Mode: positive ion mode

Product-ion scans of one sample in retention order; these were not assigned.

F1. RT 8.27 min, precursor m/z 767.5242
1) 117.0908 17%
2) 133.0852 6%
3) 183.1375 5%
4) 199.1369 5%
5) 233.1749 11%
6) 262.1907 5%
7) 307.2623 5%
8) 309.2836 13%
9) 311.2928 21%
10) 443.3327 5%
11) 678.4598 5%
12) 763.5095 10%
13) 763.5720 5%
14) 763.9911 10%
15) 764.4847 15%
16) 764.5650 5%
17) 764.9805 14%
18) 765.5014 16%
19) 765.5562 31%
20) 765.8088 5%
21) 765.9729 15%
22) 767.5303 100%

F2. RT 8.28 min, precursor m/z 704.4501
1) 93.0711 7%
2) 101.0596 8%
3) 115.0764 8%
4) 171.1354 17%
5) 199.1322 7%
6) 283.2661 11%
7) 309.2808 31%
8) 311.2782 7%
9) 331.0212 7%
10) 394.2294 7%
11) 415.3319 8%
12) 484.3479 8%
13) 642.8899 7%
14) 684.4160 8%
15) 700.5018 8%
16) 700.9519 27%
17) 701.2939 8%
18) 701.4637 56%
19) 701.9660 47%
20) 702.1151 7%
21) 702.4588 41%
22) 704.4495 100%

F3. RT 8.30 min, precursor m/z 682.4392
1) 127.1143 7%
2) 133.0858 12%
3) 151.1142 8%
4) 153.1326 7%
5) 167.1060 6%
6) 171.1375 10%
7) 259.2033 7%
8) 275.2055 6%
9) 283.2594 9%
10) 309.2778 19%
11) 310.2807 7%
12) 387.2372 6%
13) 425.2789 6%
14) 539.3964 8%
15) 666.5677 10%
16) 678.9433 21%
17) 679.4702 55%
18) 679.9523 30%
19) 680.4312 28%
20) 680.4606 29%
21) 680.9307 30%
22) 682.4362 100%

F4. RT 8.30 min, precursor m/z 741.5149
1) 87.0472 5%
2) 89.0606 6%
3) 128.0679 3%
4) 151.1107 4%
5) 215.1313 4%
6) 236.1651 3%
7) 245.1578 3%
8) 283.2654 4%
9) 309.2810 8%
10) 310.2833 5%
11) 312.3015 4%
12) 323.2607 4%
13) 325.2662 4%
14) 349.1584 5%
15) 684.4160 3%
16) 737.9841 10%
17) 738.4604 11%
18) 738.5663 3%
19) 738.9630 10%
20) 739.4857 11%
21) 739.9660 10%
22) 741.5139 100%

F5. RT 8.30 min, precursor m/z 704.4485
1) 121.1008 11%
2) 171.1419 12%
3) 205.1170 8%
4) 285.1630 7%
5) 299.2050 8%
6) 309.2795 49%
7) 310.2815 11%
8) 311.3025 14%
9) 316.7701 7%
10) 332.2503 7%
11) 419.2284 9%
12) 501.3185 8%
13) 643.4653 8%
14) 677.4597 8%
15) 700.4491 8%
16) 700.9534 25%
17) 701.4642 63%
18) 701.9650 52%
19) 702.4628 52%
20) 702.8688 8%
21) 702.9333 27%
22) 704.4540 100%

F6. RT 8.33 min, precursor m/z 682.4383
1) 81.0702 8%
2) 89.0623 6%
3) 95.0485 6%
4) 123.0815 9%
5) 177.1147 10%
6) 184.0704 7%
7) 197.1525 8%
8) 309.2747 16%
9) 311.2912 11%
10) 339.3405 7%
11) 340.3310 9%
12) 435.3585 7%
13) 510.3633 6%
14) 521.3776 8%
15) 655.9202 6%
16) 678.4493 10%
17) 678.5032 22%
18) 678.9411 14%
19) 679.4592 100%
20) 679.9515 20%
21) 680.4651 59%
22) 682.4393 92%

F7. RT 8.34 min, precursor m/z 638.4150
1) 83.0867 8%
2) 87.0460 7%
3) 129.0554 7%
4) 171.1361 14%
5) 183.1015 8%
6) 247.1655 8%
7) 283.2697 7%
8) 309.2818 16%
9) 342.2356 7%
10) 409.2482 8%
11) 423.3593 8%
12) 424.3730 8%
13) 451.3284 11%
14) 459.2966 7%
15) 551.3451 8%
16) 617.4548 7%
17) 635.4450 46%
18) 635.9338 12%
19) 636.3924 14%
20) 636.4531 19%
21) 636.8900 15%
22) 638.4105 100%

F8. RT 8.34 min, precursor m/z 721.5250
1) 103.0752 6%
2) 159.0831 5%
3) 177.1105 6%
4) 184.0726 6%
5) 199.1327 6%
6) 201.1092 7%
7) 215.1515 7%
8) 311.2948 7%
9) 321.2373 5%
10) 339.2437 6%
11) 427.3129 6%
12) 427.3523 6%
13) 638.3996 5%
14) 638.9046 7%
15) 717.4795 10%
16) 717.5457 5%
17) 718.4665 9%
18) 718.5497 7%
19) 718.9724 8%
20) 719.4904 25%
21) 719.9722 20%
22) 721.5225 100%

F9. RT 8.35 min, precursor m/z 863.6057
1) 121.1093 3%
2) 133.0861 6%
3) 177.1105 3%
4) 199.1346 3%
5) 309.2773 12%
6) 311.2921 3%
7) 325.2718 3%
8) 337.2411 3%
9) 780.0313 3%
10) 792.5146 3%
11) 859.0322 3%
12) 859.5253 4%
13) 859.5993 10%
14) 859.6600 4%
15) 860.0767 7%
16) 860.5460 11%
17) 861.0444 6%
18) 861.0814 4%
19) 861.5694 10%
20) 861.9372 3%
21) 862.0744 6%
22) 863.6071 100%

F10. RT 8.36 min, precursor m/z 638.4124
1) 149.0956 5%
2) 171.1387 16%
3) 225.2742 5%
4) 307.2678 5%
5) 309.2767 10%
6) 311.2959 9%
7) 311.7173 5%
8) 338.3533 5%
9) 339.3258 11%
10) 411.3611 5%
11) 423.3590 7%
12) 481.3171 6%
13) 605.0099 5%
14) 617.4774 5%
15) 634.9080 6%
16) 635.4324 48%
17) 635.4615 35%
18) 635.9156 9%
19) 636.4292 27%
20) 636.5027 7%
21) 636.8651 5%
22) 638.4113 100%

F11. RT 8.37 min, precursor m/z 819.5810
1) 171.1380 3%
2) 181.1187 2%
3) 184.0784 2%
4) 243.2250 3%
5) 283.2675 4%
6) 291.1977 2%
7) 307.2697 3%
8) 309.2855 9%
9) 310.2809 4%
10) 311.2910 6%
11) 339.3217 3%
12) 503.3588 2%
13) 774.4797 2%
14) 778.0302 2%
15) 815.5265 9%
16) 816.0150 6%
17) 816.0646 6%
18) 816.5311 17%
19) 816.9658 2%
20) 817.5349 14%
21) 818.0341 6%
22) 819.5774 100%

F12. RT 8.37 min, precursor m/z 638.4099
1) 89.0611 6%
2) 133.0839 10%
3) 135.1007 6%
4) 157.1241 6%
5) 163.1135 6%
6) 171.0646 7%
7) 171.1343 14%
8) 217.0125 6%
9) 271.2219 6%
10) 307.2653 9%
11) 309.2776 20%
12) 310.2776 7%
13) 311.2916 7%
14) 323.1047 7%
15) 339.3249 6%
16) 381.2381 7%
17) 593.4431 6%
18) 603.4612 8%
19) 635.4409 72%
20) 635.9297 10%
21) 636.4521 38%
22) 638.4116 100%

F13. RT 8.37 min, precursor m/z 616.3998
1) 212.9148 15%
2) 243.9411 19%
3) 245.9359 37%
4) 247.9355 23%
5) 287.9514 18%
6) 289.9459 40%
7) 290.9257 17%
8) 309.2812 32%
9) 309.9509 20%
10) 331.9519 30%
11) 333.9482 18%
12) 351.9581 22%
13) 393.9701 30%
14) 413.9775 18%
15) 415.9728 15%
16) 455.9814 19%
17) 475.9899 24%
18) 477.9874 22%
19) 540.0071 46%
20) 613.4324 62%
21) 614.4360 52%
22) 616.3983 100%

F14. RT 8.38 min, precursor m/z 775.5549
1) 81.0316 2%
2) 117.0901 2%
3) 133.0861 4%
4) 177.1100 2%
5) 187.1329 2%
6) 215.1452 3%
7) 245.1411 2%
8) 309.2740 4%
9) 340.3260 2%
10) 463.2611 2%
11) 525.3508 2%
12) 686.0288 2%
13) 735.9132 2%
14) 771.4847 5%
15) 771.7299 2%
16) 772.0172 7%
17) 772.5104 10%
18) 772.5858 2%
19) 773.0077 7%
20) 773.5362 11%
21) 773.9984 5%
22) 775.5531 100%

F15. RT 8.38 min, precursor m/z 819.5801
1) 191.1762 3%
2) 199.1394 4%
3) 309.2711 4%
4) 323.2604 4%
5) 415.2631 3%
6) 460.2876 3%
7) 465.2691 3%
8) 544.3584 3%
9) 561.3274 3%
10) 815.4913 6%
11) 815.5539 7%
12) 816.0613 13%
13) 816.1188 3%
14) 816.5016 8%
15) 816.5577 10%
16) 817.0223 8%
17) 817.1313 3%
18) 817.5466 16%
19) 817.8267 3%
20) 817.9827 5%
21) 818.0297 4%
22) 819.5768 100%

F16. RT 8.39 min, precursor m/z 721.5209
1) 111.0797 2%
2) 184.0689 4%
3) 199.0945 3%
4) 229.1402 3%
5) 283.2575 3%
6) 309.2797 5%
7) 311.2941 7%
8) 339.3178 2%
9) 353.2310 2%
10) 717.4666 2%
11) 717.5156 2%
12) 717.5620 2%
13) 717.9637 4%
14) 718.4751 7%
15) 718.5460 7%
16) 718.9520 3%
17) 719.4147 3%
18) 719.4751 11%
19) 719.5216 11%
20) 719.9737 5%
21) 720.0203 2%
22) 721.5184 100%

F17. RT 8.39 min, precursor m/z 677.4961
1) 89.0628 3%
2) 141.0507 2%
3) 217.1148 2%
4) 237.0557 2%
5) 265.1296 2%
6) 283.2610 3%
7) 309.2791 5%
8) 339.3240 3%
9) 407.3605 3%
10) 462.2341 2%
11) 623.3935 2%
12) 661.4429 2%
13) 673.4355 4%
14) 673.5224 3%
15) 673.9436 3%
16) 674.4514 6%
17) 674.4968 4%
18) 674.9611 4%
19) 675.1020 3%
20) 675.4485 13%
21) 675.9434 2%
22) 677.4952 100%

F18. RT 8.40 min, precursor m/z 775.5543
1) 165.0945 2%
2) 214.1393 2%
3) 215.1467 2%
4) 293.2159 2%
5) 309.2799 3%
6) 340.3272 2%
7) 417.2285 2%
8) 612.5158 2%
9) 689.9474 2%
10) 771.5189 9%
11) 771.6218 3%
12) 771.8076 3%
13) 771.9977 5%
14) 772.1051 3%
15) 772.4919 10%
16) 772.6163 2%
17) 772.9771 6%
18) 773.0131 4%
19) 773.5499 19%
20) 773.9307 3%
21) 773.9900 8%
22) 775.5536 100%

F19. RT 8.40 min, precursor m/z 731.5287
1) 123.1133 2%
2) 135.1242 2%
3) 171.1029 2%
4) 283.2714 2%
5) 309.2840 2%
6) 310.2861 2%
7) 323.2633 3%
8) 340.3346 2%
9) 688.1712 2%
10) 714.0145 2%
11) 727.5041 3%
12) 727.9830 3%
13) 728.0500 2%
14) 728.4379 2%
15) 728.4982 5%
16) 728.9501 2%
17) 729.1453 2%
18) 729.4522 11%
19) 729.5172 7%
20) 729.5450 7%
21) 729.9715 2%
22) 731.5294 100%

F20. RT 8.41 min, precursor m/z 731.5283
1) 117.0893 1%
2) 233.1979 1%
3) 275.2004 1%
4) 293.2031 1%
5) 309.2763 3%
6) 311.2973 1%
7) 337.2370 2%
8) 405.2138 1%
9) 650.4050 1%
10) 715.5208 1%
11) 722.1276 1%
12) 727.4206 1%
13) 727.5303 2%
14) 727.9827 1%
15) 728.4755 5%
16) 728.5356 2%
17) 728.5824 2%
18) 728.9620 4%
19) 729.4606 6%
20) 729.5165 8%
21) 729.9680 3%
22) 731.5278 100%

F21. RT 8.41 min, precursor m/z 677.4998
1) 109.1026 2%
2) 121.0719 3%
3) 184.0695 2%
4) 218.0793 2%
5) 225.1675 2%
6) 278.2195 2%
7) 283.2720 3%
8) 307.2568 3%
9) 309.2777 3%
10) 419.2388 3%
11) 445.3059 3%
12) 493.2629 2%
13) 591.3923 2%
14) 609.4050 2%
15) 673.5115 3%
16) 673.9146 3%
17) 674.4328 8%
18) 674.5322 2%
19) 674.9202 3%
20) 675.4532 8%
21) 675.9536 5%
22) 677.4965 100%

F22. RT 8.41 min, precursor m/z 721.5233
1) 101.0606 4%
2) 155.0719 3%
3) 215.1218 3%
4) 287.1649 2%
5) 295.2308 3%
6) 304.1535 2%
7) 307.2599 2%
8) 309.2750 3%
9) 331.1750 3%
10) 339.3240 3%
11) 375.1965 2%
12) 533.3756 2%
13) 635.4236 3%
14) 656.4294 2%
15) 717.5580 3%
16) 718.0078 4%
17) 718.4659 11%
18) 718.6322 4%
19) 718.9653 7%
20) 719.5016 7%
21) 719.9572 6%
22) 721.5197 100%

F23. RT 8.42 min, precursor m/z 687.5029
1) 184.0663 1%
2) 190.1089 2%
3) 201.1692 1%
4) 223.0606 2%
5) 239.2364 2%
6) 297.0873 2%
7) 309.2786 1%
8) 340.3317 1%
9) 343.0063 1%
10) 371.1044 3%
11) 471.3510 2%
12) 648.3920 1%
13) 675.9296 1%
14) 684.4165 2%
15) 684.4734 4%
16) 684.9198 1%
17) 684.9561 2%
18) 685.4302 3%
19) 685.4944 12%
20) 685.5909 2%
21) 685.9582 3%
22) 687.5007 100%

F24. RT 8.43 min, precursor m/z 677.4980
1) 171.1395 2%
2) 185.1122 2%
3) 189.0749 2%
4) 196.1215 2%
5) 215.0867 2%
6) 227.1986 2%
7) 281.3112 2%
8) 309.2851 5%
9) 339.3249 5%
10) 353.2341 2%
11) 420.2388 2%
12) 479.3267 2%
13) 591.3986 5%
14) 605.4138 2%
15) 645.4249 2%
16) 665.5273 2%
17) 673.9346 5%
18) 674.4509 4%
19) 674.5193 3%
20) 674.9439 5%
21) 675.4623 9%
22) 677.4939 100%

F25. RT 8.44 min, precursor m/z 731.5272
1) 99.0838 3%
2) 111.0435 3%
3) 133.0859 5%
4) 275.1936 3%
5) 283.2611 4%
6) 305.2402 3%
7) 309.2780 3%
8) 311.2880 3%
9) 421.2120 3%
10) 425.3645 3%
11) 569.3282 5%
12) 712.1638 3%
13) 727.5225 3%
14) 727.9653 3%
15) 728.3468 3%
16) 728.4376 6%
17) 728.4885 3%
18) 729.4618 11%
19) 729.5078 14%
20) 729.5953 2%
21) 729.9549 3%
22) 731.5289 100%

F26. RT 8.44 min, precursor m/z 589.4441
1) 85.1045 3%
2) 108.0849 3%
3) 131.0892 3%
4) 218.0793 4%
5) 227.1937 3%
6) 257.1584 3%
7) 287.1689 4%
8) 305.1764 3%
9) 309.3279 4%
10) 310.3168 5%
11) 332.1496 3%
12) 335.1908 3%
13) 411.3566 4%
14) 427.3630 3%
15) 463.3069 5%
16) 494.3152 3%
17) 533.3950 3%
18) 586.9006 4%
19) 587.3456 4%
20) 587.4049 8%
21) 587.9005 4%
22) 589.4426 100%

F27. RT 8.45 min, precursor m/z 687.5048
1) 87.0416 2%
2) 133.0820 1%
3) 285.0148 2%
4) 293.2117 2%
5) 309.2780 4%
6) 355.0740 1%
7) 371.1047 1%
8) 455.3520 1%
9) 624.0018 1%
10) 667.7768 1%
11) 670.9241 1%
12) 683.4887 1%
13) 683.9088 1%
14) 684.4481 3%
15) 684.5258 2%
16) 684.9315 2%
17) 685.1029 1%
18) 685.4343 5%
19) 685.4864 5%
20) 685.5345 4%
21) 685.9428 2%
22) 687.5039 100%

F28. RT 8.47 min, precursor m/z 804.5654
1) 117.0913 56%
2) 175.1335 45%
3) 186.1243 27%
4) 215.1474 55%
5) 233.1739 29%
6) 243.1569 20%
7) 245.1682 21%
8) 273.1875 20%
9) 283.2617 21%
10) 302.2082 42%
11) 309.2823 64%
12) 331.2379 33%
13) 719.4972 19%
14) 800.5021 35%
15) 800.5723 34%
16) 801.0214 96%
17) 801.5604 95%
18) 802.0135 47%
19) 802.5308 100%
20) 802.5840 43%
21) 803.0166 57%
22) 804.5737 20%

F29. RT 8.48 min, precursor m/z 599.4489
1) 99.0827 1%
2) 151.0708 1%
3) 186.1436 2%
4) 199.1479 1%
5) 231.1943 1%
6) 283.2644 2%
7) 307.2715 1%
8) 335.9563 1%
9) 344.2285 1%
10) 383.1696 1%
11) 406.2664 1%
12) 489.3367 1%
13) 594.8778 1%
14) 595.8748 1%
15) 596.4025 2%
16) 596.9078 1%
17) 597.3167 2%
18) 597.3732 2%
19) 597.4453 4%
20) 597.5347 2%
21) 597.9186 1%
22) 599.4485 100%

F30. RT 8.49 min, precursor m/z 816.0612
1) 133.1068 6%
2) 215.1303 6%
3) 217.1964 6%
4) 309.2770 9%
5) 339.2937 6%
6) 559.3679 5%
7) 595.4573 5%
8) 627.4525 5%
9) 702.7801 6%
10) 729.5188 6%
11) 736.9807 6%
12) 754.1318 6%
13) 811.6008 6%
14) 812.0096 9%
15) 812.0571 8%
16) 812.5181 35%
17) 812.5887 14%
18) 813.0392 37%
19) 813.5738 37%
20) 814.0304 12%
21) 814.5493 32%
22) 816.0634 100%

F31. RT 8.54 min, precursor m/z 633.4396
1) 153.0929 31%
2) 171.0631 28%
3) 203.1024 32%
4) 211.0938 78%
5) 293.1582 28%
6) 309.2833 39%
7) 311.3029 72%
8) 337.2601 38%
9) 352.2273 29%
10) 379.1881 34%
11) 406.2619 28%
12) 409.3553 28%
13) 445.3591 40%
14) 479.3307 29%
15) 598.6966 28%
16) 611.4203 29%
17) 615.4463 32%
18) 625.1054 28%
19) 630.4346 72%
20) 630.4886 100%
21) 630.9310 67%
22) 631.4374 97%

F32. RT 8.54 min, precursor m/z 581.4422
1) 89.0635 7%
2) 123.0364 8%
3) 135.1176 6%
4) 159.1160 6%
5) 177.1504 7%
6) 179.0957 5%
7) 229.1913 6%
8) 291.1921 5%
9) 298.2742 5%
10) 326.2363 6%
11) 327.2156 7%
12) 356.2341 6%
13) 396.9819 6%
14) 409.3420 9%
15) 507.3283 7%
16) 532.0265 5%
17) 545.4770 6%
18) 560.5098 8%
19) 564.4866 6%
20) 579.3992 16%
21) 579.8830 9%
22) 581.4358 100%

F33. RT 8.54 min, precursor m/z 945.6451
1) 133.0844 7%
2) 215.1285 8%
3) 269.1460 7%
4) 279.6991 7%
5) 281.2440 7%
6) 309.2785 9%
7) 311.2871 7%
8) 505.2795 7%
9) 701.4852 8%
10) 862.5315 8%
11) 941.0955 9%
12) 941.5702 19%
13) 941.6672 11%
14) 942.0967 16%
15) 942.6161 16%
16) 943.0990 13%
17) 943.5041 8%
18) 943.6088 17%
19) 943.6835 10%
20) 944.0447 8%
21) 944.1079 12%
22) 945.6456 100%

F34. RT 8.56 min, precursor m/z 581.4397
1) 133.0837 12%
2) 135.1213 8%
3) 173.1351 11%
4) 179.1077 13%
5) 205.0910 14%
6) 271.0810 8%
7) 298.2719 10%
8) 319.1360 15%
9) 327.2315 11%
10) 328.2311 10%
11) 367.3622 8%
12) 427.8368 10%
13) 495.8022 8%
14) 560.4819 9%
15) 560.5181 9%
16) 561.5026 11%
17) 561.5775 11%
18) 579.3334 11%
19) 579.3891 46%
20) 579.4728 9%
21) 579.8741 19%
22) 581.4409 100%

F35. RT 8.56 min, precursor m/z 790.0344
1) 229.1416 24%
2) 250.1570 13%
3) 255.2304 15%
4) 261.2234 16%
5) 309.2808 29%
6) 405.2726 13%
7) 415.2426 18%
8) 488.3093 14%
9) 627.4227 12%
10) 745.0374 13%
11) 779.5242 14%
12) 781.9491 13%
13) 786.0157 24%
14) 786.5077 35%
15) 786.5449 31%
16) 786.6560 15%
17) 786.8032 17%
18) 787.0100 33%
19) 787.4980 100%
20) 787.5674 38%
21) 787.9911 26%
22) 788.4897 50%

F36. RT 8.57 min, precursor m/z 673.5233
1) 108.0848 5%
2) 109.1008 4%
3) 122.1042 4%
4) 133.0946 9%
5) 151.1089 4%
6) 179.0734 4%
7) 193.1270 5%
8) 227.1253 5%
9) 237.1128 4%
10) 254.1833 4%
11) 308.2575 4%
12) 310.2819 6%
13) 419.2395 6%
14) 525.3723 5%
15) 614.6868 4%
16) 669.9840 5%
17) 670.4330 21%
18) 671.4377 14%
19) 671.5014 18%
20) 671.5578 8%
21) 671.7033 5%
22) 673.5248 100%

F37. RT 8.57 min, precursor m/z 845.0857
1) 129.0922 6%
2) 186.1206 6%
3) 200.1491 6%
4) 215.1267 7%
5) 309.2814 10%
6) 336.2207 6%
7) 357.8998 7%
8) 367.3590 7%
9) 427.2448 6%
10) 433.2425 7%
11) 763.2993 8%
12) 768.5027 8%
13) 841.0149 8%
14) 841.5272 27%
15) 841.5748 34%
16) 841.8634 9%
17) 842.0406 19%
18) 842.2175 8%
19) 842.5331 23%
20) 842.5929 19%
21) 843.5554 29%
22) 845.0825 100%

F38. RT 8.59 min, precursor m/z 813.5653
1) 98.9838 14%
2) 161.0925 13%
3) 195.1427 14%
4) 213.1583 11%
5) 305.2549 16%
6) 309.2741 27%
7) 310.2819 14%
8) 351.2271 14%
9) 361.1909 11%
10) 467.2892 12%
11) 485.3091 13%
12) 513.3173 11%
13) 748.5754 13%
14) 809.5443 46%
15) 810.0170 28%
16) 810.5187 48%
17) 810.5824 26%
18) 811.0051 21%
19) 811.5281 75%
20) 811.5691 40%
21) 812.0330 49%
22) 813.5692 100%

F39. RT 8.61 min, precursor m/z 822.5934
1) 89.0585 26%
2) 89.0727 20%
3) 115.0744 20%
4) 117.0899 36%
5) 175.1329 57%
6) 199.1312 31%
7) 204.1534 42%
8) 291.2103 24%
9) 309.2759 38%
10) 311.2963 24%
11) 325.2731 24%
12) 818.5074 37%
13) 818.5391 38%
14) 818.5892 36%
15) 819.0310 29%
16) 819.5094 100%
17) 819.5733 71%
18) 819.6039 70%
19) 820.4865 24%
20) 820.5452 51%
21) 820.6062 72%
22) 821.0281 43%

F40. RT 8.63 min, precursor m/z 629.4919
1) 123.0251 7%
2) 133.0880 7%
3) 147.1178 7%
4) 173.1518 9%
5) 185.1403 10%
6) 214.1555 8%
7) 215.1514 9%
8) 219.1400 7%
9) 243.1766 8%
10) 281.2650 8%
11) 311.2108 9%
12) 313.2420 8%
13) 326.2747 7%
14) 355.2361 7%
15) 411.3593 17%
16) 463.3128 7%
17) 497.3423 7%
18) 539.3328 10%
19) 558.3518 7%
20) 627.4069 19%
21) 627.4897 18%
22) 629.5009 100%

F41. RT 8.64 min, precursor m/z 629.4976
1) 133.1068 5%
2) 175.1293 5%
3) 215.1493 5%
4) 229.1524 7%
5) 272.6960 6%
6) 323.7289 5%
7) 324.2726 5%
8) 331.7324 5%
9) 345.2250 7%
10) 357.2285 7%
11) 377.2757 5%
12) 381.3570 7%
13) 390.7143 4%
14) 455.3271 5%
15) 490.9937 5%
16) 625.9231 10%
17) 626.3894 6%
18) 626.4338 8%
19) 627.0777 5%
20) 627.4069 6%
21) 627.5015 28%
22) 629.4928 100%

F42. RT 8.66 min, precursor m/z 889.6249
1) 128.0816 7%
2) 133.0734 7%
3) 189.1192 6%
4) 215.1272 26%
5) 288.2495 7%
6) 309.2845 8%
7) 353.2477 7%
8) 575.4350 7%
9) 629.4043 6%
10) 689.4453 8%
11) 807.0051 8%
12) 826.9520 10%
13) 843.1998 7%
14) 867.0568 7%
15) 885.6452 26%
16) 886.0688 10%
17) 886.5932 37%
18) 887.0576 7%
19) 887.5876 39%
20) 887.6261 52%
21) 888.0542 22%
22) 889.6285 100%

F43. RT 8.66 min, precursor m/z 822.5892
1) 117.0901 38%
2) 133.0993 32%
3) 175.1345 78%
4) 204.1533 50%
5) 233.1740 64%
6) 277.2181 27%
7) 279.1505 27%
8) 307.2560 24%
9) 309.2751 38%
10) 367.3464 32%
11) 367.3979 23%
12) 407.3045 24%
13) 729.5320 26%
14) 736.4673 31%
15) 737.9842 26%
16) 818.5115 35%
17) 819.0403 44%
18) 819.5789 100%
19) 820.0218 24%
20) 820.5244 42%
21) 820.5613 40%
22) 821.0336 40%

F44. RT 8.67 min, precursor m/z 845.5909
1) 199.1300 4%
2) 283.2703 6%
3) 309.2769 15%
4) 311.2854 4%
5) 547.3295 4%
6) 645.4197 5%
7) 758.4922 6%
8) 766.5025 5%
9) 829.5801 4%
10) 841.5322 6%
11) 841.5835 8%
12) 841.6109 10%
13) 842.1009 7%
14) 842.5724 15%
15) 842.6129 14%
16) 842.8458 4%
17) 843.0508 14%
18) 843.4893 5%
19) 843.5593 32%
20) 843.5876 37%
21) 844.0833 29%
22) 845.5936 100%

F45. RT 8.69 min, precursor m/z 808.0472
1) 117.0910 38%
2) 139.1050 17%
3) 204.1512 23%
4) 283.2604 33%
5) 305.2604 17%
6) 309.2819 25%
7) 323.2599 19%
8) 357.1521 25%
9) 464.2866 18%
10) 727.4604 22%
11) 789.0424 18%
12) 803.5980 18%
13) 804.4982 35%
14) 804.5588 92%
15) 805.0472 29%
16) 805.5452 50%
17) 805.6063 29%
18) 805.9662 18%
19) 806.0222 37%
20) 806.1893 17%
21) 806.5173 38%
22) 808.0476 100%

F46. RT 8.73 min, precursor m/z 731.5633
1) 97.1036 4%
2) 175.1353 6%
3) 307.2557 7%
4) 309.2748 8%
5) 317.2137 4%
6) 446.2562 4%
7) 459.2269 4%
8) 471.2744 4%
9) 563.4233 5%
10) 674.0060 4%
11) 689.0942 4%
12) 697.9758 6%
13) 727.4745 7%
14) 727.9590 6%
15) 728.0107 10%
16) 728.4760 11%
17) 728.5065 11%
18) 728.5538 5%
19) 728.7755 6%
20) 729.5441 24%
21) 729.9672 9%
22) 731.5652 100%

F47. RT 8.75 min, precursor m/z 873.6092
1) 115.0703 7%
2) 133.0827 9%
3) 186.1207 8%
4) 199.1528 7%
5) 277.2219 8%
6) 283.2666 14%
7) 293.2120 8%
8) 309.2773 30%
9) 323.2624 7%
10) 633.3791 8%
11) 745.5087 7%
12) 806.4915 7%
13) 854.5677 7%
14) 869.5662 50%
15) 869.6379 11%
16) 870.0768 64%
17) 870.5597 47%
18) 871.0608 34%
19) 871.5483 23%
20) 871.6291 24%
21) 872.0455 8%
22) 873.5965 100%

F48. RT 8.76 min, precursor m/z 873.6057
1) 151.1627 7%
2) 177.1164 7%
3) 307.2682 10%
4) 309.2798 8%
5) 337.2218 7%
6) 586.3615 7%
7) 696.9617 9%
8) 791.0391 9%
9) 791.5135 10%
10) 869.5776 37%
11) 869.6585 13%
12) 869.8801 9%
13) 870.0661 64%
14) 870.1801 7%
15) 870.5776 29%
16) 871.0465 20%
17) 871.0994 25%
18) 871.5460 15%
19) 871.6189 27%
20) 872.0103 7%
21) 872.0579 14%
22) 873.6007 100%

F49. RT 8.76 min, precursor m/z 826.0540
1) 133.0188 17%
2) 225.1523 16%
3) 262.1994 19%
4) 283.2678 22%
5) 307.2640 28%
6) 309.2787 77%
7) 311.2962 21%
8) 389.2377 18%
9) 744.4832 22%
10) 746.4990 22%
11) 765.6089 18%
12) 807.0669 16%
13) 822.0107 19%
14) 822.5521 42%
15) 822.6152 26%
16) 823.0496 36%
17) 823.4824 18%
18) 823.5596 78%
19) 823.8323 20%
20) 824.0396 82%
21) 824.5408 96%
22) 826.0474 100%

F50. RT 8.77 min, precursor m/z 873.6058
1) 89.0590 5%
2) 133.0852 7%
3) 283.2594 5%
4) 307.2787 5%
5) 309.2799 9%
6) 311.2913 6%
7) 789.0128 8%
8) 791.0318 5%
9) 791.5167 5%
10) 835.1519 5%
11) 848.0443 4%
12) 869.5693 33%
13) 869.8419 6%
14) 870.0706 32%
15) 870.5771 45%
16) 871.0609 21%
17) 871.1275 9%
18) 871.5339 7%
19) 871.6150 40%
20) 872.0275 11%
21) 872.0803 7%
22) 873.6074 100%

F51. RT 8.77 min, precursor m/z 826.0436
1) 115.0758 26%
2) 117.0884 24%
3) 208.1419 27%
4) 282.2021 24%
5) 307.2517 30%
6) 309.2785 46%
7) 311.2971 27%
8) 323.2569 28%
9) 503.2959 23%
10) 547.3196 23%
11) 715.9326 24%
12) 745.4817 27%
13) 746.9996 25%
14) 747.4883 24%
15) 822.5311 50%
16) 822.6012 25%
17) 823.0488 44%
18) 823.5293 100%
19) 823.5825 58%
20) 824.0439 72%
21) 824.5406 76%
22) 826.0449 80%

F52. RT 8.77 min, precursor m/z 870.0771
1) 87.0434 12%
2) 171.1385 12%
3) 283.2615 10%
4) 308.2624 11%
5) 309.2722 14%
6) 321.2440 10%
7) 563.3556 9%
8) 704.6578 10%
9) 740.4802 9%
10) 787.0254 9%
11) 788.5251 12%
12) 810.5231 10%
13) 865.5396 10%
14) 865.6201 10%
15) 866.0626 15%
16) 866.5510 22%
17) 866.6202 17%
18) 867.0601 28%
19) 867.5758 20%
20) 867.6269 22%
21) 868.0505 15%
22) 870.0706 100%

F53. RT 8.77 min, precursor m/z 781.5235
1) 137.1049 11%
2) 209.1153 9%
3) 217.1113 10%
4) 248.8314 12%
5) 283.2634 19%
6) 307.2631 9%
7) 309.2747 27%
8) 311.2973 11%
9) 529.3097 10%
10) 675.4378 16%
11) 699.4639 11%
12) 777.5139 14%
13) 777.6114 9%
14) 778.0102 23%
15) 778.5072 36%
16) 778.5939 20%
17) 779.0460 10%
18) 779.5070 48%
19) 779.5555 47%
20) 779.6627 11%
21) 780.0021 28%
22) 781.5228 100%

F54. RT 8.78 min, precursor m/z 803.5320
1) 133.0961 11%
2) 283.2637 9%
3) 307.2546 37%
4) 308.2805 9%
5) 309.2727 34%
6) 311.2607 9%
7) 311.2932 9%
8) 323.2611 12%
9) 635.4277 11%
10) 726.0192 12%
11) 726.1655 9%
12) 799.5226 35%
13) 799.5892 14%
14) 800.0168 12%
15) 800.5482 14%
16) 800.5996 12%
17) 801.0250 15%
18) 801.0678 10%
19) 801.5159 55%
20) 801.5549 68%
21) 802.0122 77%
22) 803.5299 100%

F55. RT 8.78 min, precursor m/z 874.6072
1) 175.1356 12%
2) 282.2948 8%
3) 307.2638 10%
4) 309.2769 19%
5) 788.5002 7%
6) 789.0103 7%
7) 790.5256 12%
8) 791.0217 13%
9) 792.0279 8%
10) 794.5347 16%
11) 795.5369 7%
12) 813.0118 7%
13) 870.5759 40%
14) 871.0591 28%
15) 871.1200 19%
16) 871.6108 76%
17) 872.0896 14%
18) 872.1219 12%
19) 872.4891 12%
20) 872.5933 54%
21) 873.0946 34%
22) 874.6042 100%

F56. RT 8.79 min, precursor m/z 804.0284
1) 123.1153 10%
2) 175.1249 8%
3) 283.2644 8%
4) 307.2609 15%
5) 309.2773 33%
6) 310.2804 8%
7) 311.2930 8%
8) 323.2420 9%
9) 324.2670 8%
10) 533.3774 8%
11) 617.4668 9%
12) 655.4504 8%
13) 799.5365 13%
14) 800.4791 14%
15) 800.5198 19%
16) 800.6411 9%
17) 801.1229 9%
18) 801.5259 45%
19) 801.5726 67%
20) 802.0240 35%
21) 802.5134 28%
22) 804.0321 100%

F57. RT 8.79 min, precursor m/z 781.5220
1) 145.1006 12%
2) 191.0757 9%
3) 199.0820 10%
4) 255.1257 10%
5) 267.1531 12%
6) 283.2572 31%
7) 308.2587 9%
8) 309.2778 19%
9) 353.3041 12%
10) 649.4477 9%
11) 720.5179 10%
12) 751.5176 10%
13) 762.0254 10%
14) 777.5225 10%
15) 778.0349 11%
16) 778.5761 16%
17) 778.9995 16%
18) 779.5009 42%
19) 779.5779 26%
20) 779.6358 10%
21) 780.0018 51%
22) 781.5178 100%

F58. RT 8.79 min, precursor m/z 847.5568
1) 93.0708 9%
2) 99.0792 8%
3) 117.0905 11%
4) 139.1162 9%
5) 215.1258 12%
6) 217.1059 11%
7) 283.2639 15%
8) 307.2667 12%
9) 309.2800 19%
10) 311.2952 7%
11) 765.4302 7%
12) 765.9921 10%
13) 766.4914 9%
14) 843.5619 19%
15) 844.5324 12%
16) 844.5781 22%
17) 845.0326 15%
18) 845.0826 20%
19) 845.5847 39%
20) 845.8292 7%
21) 846.0511 13%
22) 847.5527 100%

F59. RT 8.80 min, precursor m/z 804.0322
1) 133.0854 9%
2) 149.1292 7%
3) 177.1094 8%
4) 186.1297 8%
5) 209.1566 6%
6) 283.2558 14%
7) 307.2664 25%
8) 309.2739 26%
9) 310.2822 13%
10) 311.2903 11%
11) 608.4451 7%
12) 713.4749 9%
13) 743.5140 10%
14) 767.1706 6%
15) 800.0048 7%
16) 800.4599 12%
17) 800.5433 23%
18) 801.0101 16%
19) 801.5388 41%
20) 802.0193 18%
21) 802.5318 31%
22) 804.0339 100%

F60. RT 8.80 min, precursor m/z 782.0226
1) 95.0874 9%
2) 115.0744 7%
3) 279.2261 7%
4) 287.1277 7%
5) 299.0572 7%
6) 307.2701 12%
7) 309.2798 28%
8) 310.2851 11%
9) 422.3163 7%
10) 435.3266 8%
11) 501.2789 7%
12) 749.5032 7%
13) 775.5148 7%
14) 777.5709 9%
15) 778.4916 26%
16) 778.9982 23%
17) 779.0408 10%
18) 779.5167 35%
19) 779.5869 20%
20) 780.0048 16%
21) 780.5222 24%
22) 782.0191 100%
